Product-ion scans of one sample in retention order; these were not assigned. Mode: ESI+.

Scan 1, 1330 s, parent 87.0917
m/z 70.065(100) 87.092(14) 53.039(10) 58.065(6)

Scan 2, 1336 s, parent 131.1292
m/z 72.081(100) 60.056(27) 114.102(20) 131.130(11) 97.076(7)

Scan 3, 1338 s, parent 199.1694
m/z 69.070(100) 111.116(67) 55.055(15) 53.003(6) 56.965(2) 71.049(2)

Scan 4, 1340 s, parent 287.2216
m/z 111.116(100) 69.070(92) 55.055(13) 154.943(3) 83.086(3) 156.178(3) 161.943(3) 169.202(3) 112.953(3) 111.072(2) 53.003(2) 85.911(2)

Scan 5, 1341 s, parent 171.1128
m/z 125.107(100) 171.113(88) 72.045(16) 111.092(16) 108.080(12) 100.112(11) 57.058(8) 84.081(7) 89.071(4) 55.055(4) 154.087(4) 72.080(3)

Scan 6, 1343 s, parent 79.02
m/z 79.021(100) 63.998(96) 61.011(20) 62.019(7) 62.990(3)

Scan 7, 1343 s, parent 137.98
m/z 95.069(100) 96.957(54) 111.063(41) 94.065(16) 114.968(12) 110.061(11) 68.058(10) 69.102(9)

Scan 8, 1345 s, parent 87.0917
m/z 70.065(100) 87.092(15) 53.039(12) 58.065(7)

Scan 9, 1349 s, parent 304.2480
m/z 111.116(100) 69.070(76) 55.054(11) 199.169(11) 53.002(5) 83.085(2) 71.049(2)

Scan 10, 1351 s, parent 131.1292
m/z 72.081(100) 60.056(27) 114.103(22) 131.129(10) 97.076(7) 87.092(5) 107.950(3) 70.065(3)

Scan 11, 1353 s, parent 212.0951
m/z 212.096(100) 58.066(13) 123.011(11) 72.081(10) 90.091(8) 168.068(4) 88.075(3) 59.049(2) 53.002(2) 141.021(1) 70.065(1)

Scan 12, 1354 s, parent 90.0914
m/z 72.081(100) 90.091(47) 73.084(14) 70.065(5) 55.055(2)

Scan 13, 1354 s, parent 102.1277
m/z 102.128(100) 74.096(21) 58.066(16) 72.081(4) 61.040(3) 57.070(2) 57.045(1) 74.882(1)

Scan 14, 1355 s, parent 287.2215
m/z 69.070(100) 111.117(93) 55.055(17) 53.003(7) 192.004(3) 255.069(3) 181.039(3) 58.060(3)

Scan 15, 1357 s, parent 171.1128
m/z 125.108(100) 171.113(81) 100.112(15) 111.092(14) 108.081(13) 72.045(12) 57.057(8) 72.080(8) 55.054(7) 89.071(6) 84.081(6) 70.065(3) 126.092(2)

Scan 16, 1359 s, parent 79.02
m/z 79.021(100) 63.998(100) 61.011(23) 62.019(7) 62.990(5)

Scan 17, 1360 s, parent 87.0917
m/z 70.065(100) 87.092(15) 53.039(12) 58.066(7)

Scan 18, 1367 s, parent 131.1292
m/z 72.081(100) 60.056(29) 114.103(20) 131.128(13) 62.929(10) 107.951(9) 97.076(5) 70.065(5) 87.092(5)

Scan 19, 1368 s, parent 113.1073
m/z 70.065(100) 96.081(58) 113.107(33) 58.066(14) 72.081(7) 53.039(6) 56.050(6) 79.054(3) 81.057(2) 68.050(2)

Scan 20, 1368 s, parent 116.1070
m/z 72.081(100) 73.084(18) 70.065(17) 98.097(8) 55.055(7) 56.058(6) 116.107(5) 75.100(5)

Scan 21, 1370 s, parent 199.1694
m/z 69.070(100) 111.116(75) 55.055(17) 53.003(6) 83.086(4) 158.153(3)

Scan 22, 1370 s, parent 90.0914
m/z 72.081(100) 90.091(46) 73.084(12) 55.055(5) 70.065(5) 57.057(4) 56.050(3)

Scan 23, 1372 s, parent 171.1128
m/z 125.108(100) 171.113(76) 111.092(32) 100.112(29) 72.081(17) 72.045(16) 108.081(12) 84.081(11) 89.071(10) 55.054(8) 57.057(8) 86.096(7) 154.087(3) 70.065(2) 126.092(2) 58.065(2)

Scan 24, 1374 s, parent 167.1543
m/z 167.154(100) 125.108(40) 123.092(21) 139.123(16) 70.065(12) 124.113(5) 124.100(5) 96.081(4) 122.096(3) 119.021(3) 98.097(3) 68.050(3) 126.128(3) 66.923(3) 97.951(2)

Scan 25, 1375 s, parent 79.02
m/z 79.021(100) 63.998(99) 61.011(20) 62.019(7) 52.018(2) 62.990(2)

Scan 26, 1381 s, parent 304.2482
m/z 111.117(100) 69.070(72) 199.171(13) 55.055(12) 53.003(6)

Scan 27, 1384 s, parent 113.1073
m/z 70.065(100) 96.081(61) 113.107(37) 58.066(16) 72.081(7) 81.057(5) 79.054(3) 53.039(3) 56.050(3) 55.055(2)

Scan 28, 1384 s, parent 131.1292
m/z 72.081(100) 60.056(30) 114.103(24) 62.929(17) 107.950(17) 131.129(13) 87.092(8) 97.076(8) 121.967(6) 70.065(5) 89.940(4)

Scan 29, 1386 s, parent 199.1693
m/z 69.070(100) 111.116(78) 55.055(16) 53.002(11) 83.086(3) 158.155(3) 57.070(2)

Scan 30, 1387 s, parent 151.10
m/z 127.996(100) 64.927(44) 89.059(8) 123.965(6) 75.026(4) 67.936(4)

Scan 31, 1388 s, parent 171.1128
m/z 125.108(100) 171.113(88) 100.112(77) 72.081(32) 111.092(27) 72.045(21) 55.054(14) 108.080(12) 86.096(11) 57.057(11) 70.065(8) 89.071(7) 113.108(7) 84.081(7) 58.065(3) 154.087(3) 83.085(3) 98.096(3)

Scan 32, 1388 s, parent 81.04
m/z 54.034(100) 53.998(23) 65.994(6) 76.059(5) 63.007(4)

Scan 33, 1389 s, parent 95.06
m/z 53.998(100) 54.034(52) 95.060(48) 50.607(4) 73.249(4) 51.271(4) 52.291(4)

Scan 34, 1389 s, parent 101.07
m/z 59.061(100) 60.045(12) 56.058(6) 101.071(5)

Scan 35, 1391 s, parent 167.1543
m/z 167.154(100) 125.108(77) 123.092(29) 70.065(20) 139.123(13) 122.096(12) 138.116(9) 124.113(9) 97.076(9) 96.081(5) 94.065(5) 126.128(4) 124.100(3) 98.097(3) 152.132(3) 164.906(2) 109.076(2) 55.055(2)

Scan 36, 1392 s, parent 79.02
m/z 79.021(100) 63.998(98) 61.011(24) 52.018(10) 62.019(8)

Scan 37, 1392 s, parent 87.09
m/z 70.065(100) 87.092(16) 53.039(12) 58.066(6)

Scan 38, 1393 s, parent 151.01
m/z 127.996(100) 64.927(61) 151.011(20) 89.060(8) 123.964(6) 109.985(5) 137.891(3) 54.042(3) 148.041(3) 89.013(3) 91.019(3)

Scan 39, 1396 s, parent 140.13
m/z 140.126(100) 125.108(13) 112.095(11) 99.100(10) 56.965(10) 98.079(7) 71.068(5) 66.919(5) 76.011(5)

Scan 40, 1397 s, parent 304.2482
m/z 111.117(100) 69.070(81) 199.168(14) 55.055(11) 53.003(5) 71.049(2) 83.086(2)

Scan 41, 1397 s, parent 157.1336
m/z 113.108(100) 70.065(48) 96.081(26) 157.134(10) 114.091(8) 72.081(7) 56.965(7) 58.066(6) 88.076(6) 97.076(4) 114.111(3)

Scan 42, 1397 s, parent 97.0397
m/z 70.065(100) 97.039(65) 69.045(38) 55.054(27) 57.016(25)

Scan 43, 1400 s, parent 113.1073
m/z 70.065(100) 96.081(53) 113.107(34) 58.066(11) 72.081(9) 79.054(6) 53.039(3) 56.050(3) 95.061(3)

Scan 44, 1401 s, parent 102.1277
m/z 102.128(100) 74.096(20) 58.066(14) 72.081(4) 61.040(3)

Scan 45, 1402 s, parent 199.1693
m/z 69.070(100) 111.116(67) 55.055(14) 53.003(10) 158.155(4) 57.070(2) 140.835(2)

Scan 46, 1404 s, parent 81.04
m/z 54.034(100) 53.998(37)

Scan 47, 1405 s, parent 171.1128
m/z 125.108(100) 171.113(90) 100.112(64) 72.081(23) 72.044(22) 111.092(17) 55.055(15) 86.097(13) 57.058(12) 89.071(12) 108.080(9) 58.065(5) 84.081(4) 154.087(4) 83.085(3) 113.107(2) 70.065(2) 126.092(2)

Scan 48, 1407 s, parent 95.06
m/z 53.998(100) 54.034(59) 95.060(30) 68.050(4)

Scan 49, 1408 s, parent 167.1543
m/z 167.154(100) 125.107(67) 123.092(30) 139.123(18) 70.065(17) 97.076(17) 122.097(12) 124.100(9) 96.081(5) 110.084(4) 109.076(4) 98.097(4) 124.111(4) 126.128(4) 111.092(4) 82.065(3) 94.065(3) 138.115(3)

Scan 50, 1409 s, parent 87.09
m/z 70.065(100) 87.092(16) 53.039(13) 58.065(6)

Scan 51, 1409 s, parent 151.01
m/z 127.995(100) 64.927(47) 151.011(21) 123.965(4) 89.059(3) 87.984(3)

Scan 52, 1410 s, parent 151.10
m/z 127.996(100) 64.927(60) 123.965(5) 89.059(5) 109.985(4) 81.045(4) 71.080(3)

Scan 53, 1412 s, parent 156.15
m/z 113.108(100) 70.065(30) 96.081(18) 58.066(9) 139.123(5) 72.081(2) 156.150(2)

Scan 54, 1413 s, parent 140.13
m/z 140.126(100) 98.984(14) 125.108(11) 112.095(9) 56.965(8) 70.065(7) 111.092(7) 98.079(7) 71.068(6)

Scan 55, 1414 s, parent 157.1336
m/z 113.108(100) 70.065(45) 96.081(24) 157.133(10) 114.091(9) 72.081(9) 58.065(7) 88.075(5) 114.111(3) 55.055(3) 56.965(3) 97.076(3)

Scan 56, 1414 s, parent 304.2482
m/z 111.117(100) 69.070(74) 199.168(13) 55.055(11) 53.003(6) 83.085(3)

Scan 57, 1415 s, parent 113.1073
m/z 70.065(100) 96.081(52) 113.108(32) 58.065(15) 72.081(7) 56.050(6) 79.054(3) 53.039(3) 81.057(3) 55.055(2)

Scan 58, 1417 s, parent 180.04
m/z 56.965(100) 116.002(15) 97.991(11) 134.012(2) 74.975(2)

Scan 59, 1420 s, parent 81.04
m/z 54.034(100) 53.998(36) 65.994(3) 58.988(3) 70.050(2)

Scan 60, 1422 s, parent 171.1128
m/z 171.113(100) 125.107(97) 100.112(35) 72.044(28) 89.071(13) 108.081(11) 72.081(9) 57.058(8) 55.055(8) 111.092(5) 84.081(5) 86.097(4) 70.065(3) 154.087(3) 126.092(3) 83.086(3) 126.128(3) 57.070(2)

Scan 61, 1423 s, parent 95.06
m/z 53.998(100) 54.034(70) 95.061(34) 67.029(4) 64.889(3) 68.050(3) 79.067(2)

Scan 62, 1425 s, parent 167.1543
m/z 167.154(100) 125.107(65) 123.092(23) 139.123(17) 70.065(14) 138.115(9) 97.076(6) 122.097(5) 124.113(5) 109.076(4) 126.128(4) 111.092(3) 96.081(3) 124.100(3) 164.799(3) 98.097(3) 92.091(3)

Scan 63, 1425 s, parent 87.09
m/z 70.065(100) 87.092(21) 53.039(11) 58.065(5)

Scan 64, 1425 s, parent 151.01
m/z 127.995(100) 64.927(47) 151.011(22) 123.965(6) 89.059(5) 85.864(2) 52.900(2)

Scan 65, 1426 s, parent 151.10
m/z 127.995(100) 64.927(51) 123.965(5) 89.059(5)

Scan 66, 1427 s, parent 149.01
m/z 125.998(100) 62.929(44) 121.967(7) 73.065(7) 59.049(5) 123.982(3)

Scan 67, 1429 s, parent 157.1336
m/z 113.108(100) 70.065(49) 96.081(26) 157.133(13) 114.091(10) 72.081(7) 58.065(6) 88.076(6) 97.076(5) 114.111(4)

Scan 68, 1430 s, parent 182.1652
m/z 139.123(100) 111.092(24) 97.076(17) 70.065(17) 98.096(12) 96.081(9) 72.081(6) 182.164(5) 122.097(5) 110.084(3)

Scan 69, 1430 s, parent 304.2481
m/z 111.116(100) 69.070(68) 199.169(13) 55.055(10) 53.003(5) 83.085(3)

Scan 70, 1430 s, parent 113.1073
m/z 70.065(100) 96.081(53) 113.107(32) 58.065(13) 95.060(6) 72.081(6) 56.050(5) 79.054(3) 53.039(2)

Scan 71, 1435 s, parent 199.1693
m/z 69.070(100) 111.116(66) 55.055(16) 53.003(6) 158.153(5) 83.086(3) 137.137(3) 122.955(3) 57.070(3)

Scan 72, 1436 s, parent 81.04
m/z 54.034(100) 53.998(27) 65.994(5) 65.963(2) 66.983(2)

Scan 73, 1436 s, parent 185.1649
m/z 72.081(100) 141.138(67) 114.091(67) 97.076(40) 70.065(22) 185.165(8) 98.097(8) 113.108(8) 144.928(6) 125.108(5) 73.084(5) 67.965(4) 107.129(4) 58.065(4)

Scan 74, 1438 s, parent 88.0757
m/z 88.076(100) 70.065(70) 71.049(4) 53.039(3)

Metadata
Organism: Homo sapiens
MS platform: Q Exactive
Preparation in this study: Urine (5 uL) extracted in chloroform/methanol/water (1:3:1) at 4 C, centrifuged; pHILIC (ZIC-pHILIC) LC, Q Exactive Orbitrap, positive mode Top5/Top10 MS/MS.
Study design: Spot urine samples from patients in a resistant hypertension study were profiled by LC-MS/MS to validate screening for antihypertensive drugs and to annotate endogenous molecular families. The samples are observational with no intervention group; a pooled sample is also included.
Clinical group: resistant hypertension patients
Smoking: NonSmoker
Material: urine
Method: pHILIC, Q Exactive, positive mode MS/MS
Extract: chloroform/methanol/water (1:3:1)
Dataset: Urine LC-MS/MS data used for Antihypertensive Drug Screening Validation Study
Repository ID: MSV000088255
